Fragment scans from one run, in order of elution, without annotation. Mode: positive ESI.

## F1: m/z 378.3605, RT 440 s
135.1152, 645
141.1612, 661
156.1070, 645
176.0065, 919
191.0417, 887
204.0494, 613
214.1409, 596
233.1301, 774
248.1349, 1000
249.1988, 596
273.0744, 806
295.1938, 564
308.1973, 677
325.1668, 693
331.0426, 935
347.7378, 726
356.2581, 871
367.1241, 596

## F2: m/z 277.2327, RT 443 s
95.0848, 854
149.0335, 729
177.9876, 1000
196.0454, 125
211.9776, 812
217.8475, 375

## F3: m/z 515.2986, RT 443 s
133.0877, 723
142.9386, 800
185.8112, 831
188.1079, 954
209.0583, 892
213.1760, 816
221.1423, 738
238.8849, 769
239.2357, 908
254.1438, 769
277.1091, 1000
342.1837, 723
351.2588, 800
356.2708, 847
399.7516, 816
458.3995, 785
461.2886, 693
513.3624, 693

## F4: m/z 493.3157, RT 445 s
97.0626, 162
130.9992, 214
162.9098, 196
216.8848, 159
223.1248, 173
237.2201, 192
260.2842, 173
273.1441, 166
313.2989, 218
330.2039, 181
331.2173, 162
350.2574, 203
413.1150, 214
413.3235, 1000
414.3238, 679
458.3604, 192
490.2999, 199
491.3244, 199

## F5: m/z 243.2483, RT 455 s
121.1012, 677
125.0998, 516
130.9951, 597
158.9775, 984
173.1539, 1000
174.1504, 629
188.1758, 661
199.1362, 806
205.1915, 839
224.2141, 548
226.1882, 629
241.1383, 532

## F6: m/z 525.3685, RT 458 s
183.1320, 233
211.1462, 261
263.0040, 324
283.2682, 290
311.2973, 256
367.2656, 267
371.7337, 250
447.0751, 290
457.2653, 330
503.9701, 324
522.3275, 449
522.3585, 244
522.8636, 250
523.3143, 1000
523.3710, 420
523.4348, 290
523.6010, 318
523.8289, 591

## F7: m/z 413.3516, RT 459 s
97.0997, 359
133.0919, 405
144.9819, 275
155.0126, 290
174.9337, 359
205.0230, 328
254.0511, 298
283.1604, 382
285.1767, 428
294.1932, 336
365.3003, 267
375.1644, 336
393.2357, 382
394.2941, 328
394.3494, 313
394.3943, 1000
397.9024, 290
408.7212, 313

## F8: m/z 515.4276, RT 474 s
183.0940, 598
187.1529, 659
231.1209, 549
239.2295, 683
257.2501, 659
259.1547, 549
307.0766, 720
319.1585, 585
348.2425, 634
353.2480, 1000
362.0320, 659
382.2860, 537
411.2592, 671
433.1345, 585
455.1520, 598
461.1882, 525
497.3386, 537
504.3536, 537

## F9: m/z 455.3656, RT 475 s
161.9897, 419
198.1231, 581
228.2665, 676
239.7643, 432
260.9549, 527
261.2186, 662
325.2757, 459
328.7471, 419
329.0828, 567
395.2619, 527
395.2779, 486
396.2825, 594
415.2238, 581
428.3598, 743
437.3154, 635
453.2350, 567
453.3165, 1000
453.3621, 702

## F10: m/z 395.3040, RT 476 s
127.1110, 690
133.0942, 507
135.1177, 564
186.9844, 747
196.0643, 606
273.2983, 535
286.2463, 521
302.9341, 577
304.2171, 606
313.1732, 437
331.1733, 577
350.3408, 944
354.1880, 577
355.1887, 479
356.1909, 634
390.7809, 564
393.2018, 1000
393.3067, 451

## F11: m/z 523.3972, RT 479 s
112.0478, 377
141.0546, 319
169.1153, 319
183.8891, 377
195.1118, 348
211.0953, 420
301.3697, 319
361.9596, 391
409.8755, 319
457.2002, 370
513.3178, 333
519.8403, 304
520.1216, 333
520.3259, 710
520.3577, 297
521.1707, 312
521.3503, 1000
521.4154, 391

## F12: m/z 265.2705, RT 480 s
95.0805, 511
99.0032, 489
109.1078, 557
121.0965, 170
123.1153, 443
125.1329, 454
135.1152, 534
138.1275, 568
149.1325, 511
151.1469, 534
163.8873, 250
165.0665, 114
212.2085, 477
222.1146, 625
247.2373, 1000
247.3047, 68
248.2454, 409
249.1358, 125

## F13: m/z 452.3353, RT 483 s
83.0995, 933
199.1387, 1000
229.0191, 644
229.0673, 526
245.0693, 678
287.0381, 678
293.2039, 678
337.1905, 678
381.2960, 780
382.2981, 661
383.2988, 746
411.2435, 831
415.2974, 916
436.3510, 526
449.1984, 865
449.3215, 695
449.3540, 933
449.8144, 678

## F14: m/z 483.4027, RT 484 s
107.0842, 315
116.0326, 386
125.0906, 347
171.0960, 433
187.0685, 386
214.1174, 323
239.1453, 299
298.2377, 299
307.2859, 323
341.2256, 347
341.9870, 417
414.8143, 323
435.3740, 299
446.3692, 362
470.3623, 315
481.3019, 543
481.3503, 1000
481.8061, 394

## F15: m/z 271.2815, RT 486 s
97.1015, 645
116.9863, 855
117.0918, 1000
129.0794, 919
131.9714, 597
135.0050, 1000
145.9609, 677
146.9580, 758
154.1513, 742
163.1442, 613
192.8780, 661
195.1761, 823
213.1227, 500
251.0746, 177

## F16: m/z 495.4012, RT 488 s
135.0053, 544
142.0874, 467
172.1391, 467
199.1753, 567
209.1297, 711
239.1211, 489
291.0951, 633
312.2286, 522
339.1890, 622
339.2827, 589
382.2672, 689
406.2506, 478
439.3120, 1000
492.3350, 611
493.3078, 522
493.3188, 689
493.3601, 934
493.8179, 744

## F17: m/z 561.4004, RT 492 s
133.1076, 167
201.0015, 142
233.1303, 160
233.2002, 192
234.1690, 174
235.1830, 156
275.2575, 145
297.3322, 156
305.2712, 174
311.3631, 177
314.2986, 152
351.3727, 174
493.4141, 188
494.4142, 206
503.6750, 149
558.4568, 145
559.4664, 1000
559.5060, 727

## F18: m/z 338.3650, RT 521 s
111.0792, 194
111.1149, 222
125.0976, 194
139.1542, 183
142.1231, 183
151.1520, 206
156.1397, 234
167.1779, 198
197.1919, 202
238.2605, 238
279.1763, 183
282.2974, 194
303.3029, 532
304.3086, 218
310.8660, 222
320.3337, 274
321.3113, 1000
322.3155, 266

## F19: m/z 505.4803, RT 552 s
111.1152, 191
113.1382, 250
117.0911, 267
125.1327, 254
127.1477, 199
141.1642, 292
171.1775, 195
197.2267, 352
198.2319, 203
255.2645, 1000
293.2392, 259
301.9696, 191
313.3071, 598
314.3167, 199
320.8725, 212
323.0758, 195
333.1767, 220
441.3012, 203

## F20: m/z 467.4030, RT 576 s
187.0369, 724
243.8537, 894
265.9602, 915
269.1306, 1000
270.9784, 872
271.3126, 766
287.9639, 638
315.0035, 660
315.2826, 936
329.3085, 745
409.8058, 894
416.8662, 638
426.7245, 808
435.7960, 872
465.1631, 745
465.3158, 660
465.3587, 1000
465.5390, 660

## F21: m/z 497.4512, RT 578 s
226.9433, 1000
269.1888, 506
270.9745, 374
326.0979, 350
359.0366, 579
391.6831, 494
411.2243, 289
450.9473, 217
457.3386, 494
462.7854, 241
476.9605, 639
491.6539, 229
494.2697, 398
494.5679, 964
495.2417, 446
495.2985, 530
495.3991, 422
495.5678, 374

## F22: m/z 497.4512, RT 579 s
109.0687, 810
130.8813, 672
135.0070, 638
226.9461, 724
242.2120, 552
306.2169, 586
316.2261, 1000
331.0762, 707
345.0165, 586
359.0271, 603
362.9124, 638
381.3385, 535
433.3557, 569
442.2417, 638
467.3562, 689
494.2167, 586
495.2260, 689
495.2824, 689

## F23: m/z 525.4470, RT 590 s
129.9924, 350
135.0090, 463
197.2280, 487
271.3181, 487
321.8596, 400
327.1547, 388
413.3409, 425
431.9225, 425
437.9239, 487
439.1659, 337
440.9568, 588
445.2676, 487
465.9623, 537
489.7969, 413
523.2004, 500
523.2943, 1000
523.8015, 562
523.8698, 612

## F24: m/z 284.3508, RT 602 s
132.9865, 750
173.1053, 96
195.1765, 750
206.1303, 693
240.2304, 500
246.1112, 808
267.2654, 712
282.0399, 635
282.0867, 673
282.2070, 1000
282.2753, 884

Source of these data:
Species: Homo sapiens
Mass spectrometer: maXis
Material: skin swab
Clinical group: healthy
Extract: ethanol-water (1:1)
Method: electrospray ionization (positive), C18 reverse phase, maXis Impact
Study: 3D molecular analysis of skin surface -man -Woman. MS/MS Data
